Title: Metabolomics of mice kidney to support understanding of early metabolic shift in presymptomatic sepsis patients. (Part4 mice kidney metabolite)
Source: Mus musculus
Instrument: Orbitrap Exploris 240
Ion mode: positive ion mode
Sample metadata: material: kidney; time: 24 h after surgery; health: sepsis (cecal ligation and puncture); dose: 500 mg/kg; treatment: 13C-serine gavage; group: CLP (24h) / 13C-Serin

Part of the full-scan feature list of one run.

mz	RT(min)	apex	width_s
620.340	6.58	1.7e6	3
354.200	6.58	1.4e6	3
651.917	6.58	1.1e6	3
405.177	6.58	1.0e6	3
201.123	6.58	9.7e5	3
434.947	6.58	9.2e5	3
667.340	6.58	6.5e5	3
954.853	6.58	5.9e5	3
741.462	6.59	2.5e6	3
377.186	6.59	2.3e6	3
738.400	6.59	2.0e6	3
475.349	6.59	1.8e6	3
542.799	6.59	1.8e6	3
651.707	6.59	1.7e6	3
738.149	6.59	1.5e6	3
553.839	6.59	1.4e6	2
694.720	6.59	1.2e6	3
282.143	6.59	1.1e6	3
472.326	6.59	9.6e5	3
743.722	6.59	8.6e5	3
514.372	6.59	8.2e5	4
697.705	6.59	7.4e5	3
522.339	6.59	5.3e5	3
359.229	6.61	3.0e6	3
302.208	6.61	3.0e6	3
368.216	6.61	2.9e6	3
415.219	6.61	2.6e6	3
738.651	6.61	2.5e6	3
511.347	6.61	2.4e6	3
536.309	6.61	2.3e6	2
703.900	6.61	2.1e6	3
489.275	6.61	1.8e6	3
670.414	6.61	1.7e6	3
644.909	6.61	1.6e6	3
546.387	6.61	1.5e6	3
500.765	6.61	1.5e6	3
771.433	6.61	1.3e6	3
658.816	6.61	1.2e6	3
458.309	6.61	1.2e6	3
558.832	6.61	1.1e6	3
324.189	6.61	1.1e6	3
331.989	6.61	1.0e6	3
381.211	6.61	9.0e5	4
430.609	6.61	9.0e5	3
437.201	6.61	8.2e5	3
636.366	6.61	8.0e5	3
171.113	6.61	8.0e5	3
469.602	6.61	7.9e5	3
459.738	6.61	7.9e5	3
453.229	6.61	7.8e5	3
512.957	6.61	6.6e5	3
187.108	6.61	6.1e5	5
545.308	6.61	5.9e5	6
775.408	6.61	5.3e5	3
676.386	6.61	4.6e5	6
772.433	6.61	4.0e5	6
433.748	6.62	2.8e6	3
256.166	6.62	2.1e6	3
848.767	6.62	2.0e6	2
680.412	6.62	1.9e6	3
619.814	6.62	1.8e6	3
456.165	6.62	1.7e6	3
358.174	6.62	1.5e6	3
446.240	6.62	1.4e6	3
276.134	6.62	1.3e6	3
549.783	6.62	1.2e6	3
776.107	6.62	1.2e6	3
296.158	6.62	1.1e6	3
288.192	6.62	1.1e6	3
691.379	6.62	1.0e6	3
368.161	6.62	9.3e5	4
213.160	6.62	8.3e5	9
574.319	6.62	7.6e5	3
497.480	6.62	6.9e5	3
247.144	6.62	6.3e5	3
650.679	6.62	6.1e5	3
498.340	6.62	5.8e5	3
405.217	6.63	2.3e6	3
478.266	6.63	2.1e6	3
717.395	6.63	1.9e6	5
773.090	6.63	1.0e6	3
753.396	6.63	9.6e5	3
510.783	6.63	8.6e5	3
427.199	6.63	8.5e5	3
495.767	6.63	8.5e5	3
389.240	6.63	8.4e5	4
477.329	6.63	6.5e5	4
580.320	6.63	6.1e5	3
773.425	6.63	5.5e5	3
753.147	6.63	5.3e5	3
770.444	6.63	4.9e5	3
413.545	6.63	4.8e5	3
522.250	6.63	4.4e5	3
488.271	6.63	4.3e5	3
581.333	6.63	3.8e5	3
194.081	6.64	3.1e6	3
373.245	6.64	2.8e6	3
623.842	6.64	2.0e6	4
693.427	6.64	1.6e6	2
503.298	6.64	1.6e6	3
76.039	6.64	1.5e6	3
255.132	6.64	1.4e6	3
853.437	6.64	1.1e6	3
395.227	6.64	8.4e5	5
807.396	6.64	8.3e5	3
399.261	6.64	8.2e5	6
640.331	6.64	8.0e5	2
557.330	6.64	7.6e5	3
580.070	6.64	6.8e5	3
411.221	6.64	4.6e5	4
657.675	6.65	2.0e6	3
777.918	6.65	1.5e6	3
623.592	6.65	1.4e6	4
670.337	6.65	1.4e6	4
777.666	6.65	1.2e6	3
687.886	6.65	1.1e6	3
346.180	6.65	1.0e6	3
358.209	6.65	9.1e5	3
553.275	6.65	8.9e5	3
687.635	6.65	7.7e5	3
327.137	6.65	7.5e5	5
741.904	6.65	7.4e5	3
612.647	6.65	6.4e5	3
656.378	6.65	6.1e5	3
829.408	6.65	5.7e5	3
634.945	6.65	5.4e5	3
831.119	6.65	5.3e5	3
499.275	6.65	4.7e5	4
476.307	6.66	3.0e6	3
328.223	6.66	2.9e6	3
668.874	6.66	2.5e6	3
642.372	6.66	2.1e6	3
529.981	6.66	1.4e6	2
754.917	6.66	1.4e6	3
318.202	6.66	1.2e6	4
281.099	6.66	1.2e6	3
708.740	6.66	1.1e6	3
516.339	6.66	1.0e6	3
794.467	6.66	9.9e5	3
442.556	6.66	9.4e5	3
410.259	6.66	9.2e5	3
674.321	6.66	7.3e5	3
585.367	6.66	7.3e5	3
608.296	6.66	7.1e5	3
662.348	6.66	6.3e5	3
675.387	6.66	6.3e5	3
741.654	6.66	5.8e5	4
466.237	6.66	5.5e5	3
73.704	6.66	4.7e5	3
444.282	6.66	4.6e5	11
863.474	6.66	4.4e5	3
338.205	6.67	2.3e6	6
382.245	6.67	2.2e6	5
483.762	6.67	2.1e6	3
203.139	6.67	2.0e6	3
227.175	6.67	1.9e6	5
486.292	6.67	1.9e6	3
816.961	6.67	1.4e6	3
443.251	6.67	1.1e6	3
352.221	6.67	1.1e6	3
799.675	6.67	9.5e5	3
397.185	6.67	9.1e5	4
665.359	6.67	8.1e5	3
508.275	6.67	7.6e5	4
906.974	6.67	7.5e5	3
308.161	6.67	7.3e5	3
413.276	6.67	5.3e5	4
225.121	6.67	5.1e5	4
598.657	6.67	5.0e5	3
437.239	6.67	4.9e5	5
392.218	6.67	4.8e5	3
853.480	6.67	4.6e5	3
741.384	6.68	2.5e6	3
720.147	6.68	1.9e6	3
290.150	6.68	1.7e6	3
719.897	6.68	1.4e6	4
825.954	6.68	1.4e6	3
424.729	6.68	1.0e6	3
692.391	6.68	9.1e5	3
634.317	6.68	8.2e5	3
346.197	6.68	7.4e5	3
463.751	6.68	7.0e5	3
603.334	6.68	7.0e5	3
619.381	6.68	7.0e5	2
539.327	6.68	5.7e5	3
435.274	6.68	5.3e5	3
959.530	6.68	3.9e5	3
734.432	6.69	2.0e6	3
590.969	6.69	1.9e6	3
560.402	6.69	1.8e6	5
648.366	6.69	1.4e6	3
813.929	6.69	1.3e6	3
601.356	6.69	1.1e6	5
185.128	6.69	1.1e6	3
433.302	6.69	1.0e6	4
814.180	6.69	9.9e5	3
157.133	6.69	8.5e5	3
566.694	6.69	8.4e5	3
199.180	6.69	7.9e5	3
885.949	6.69	7.9e5	3
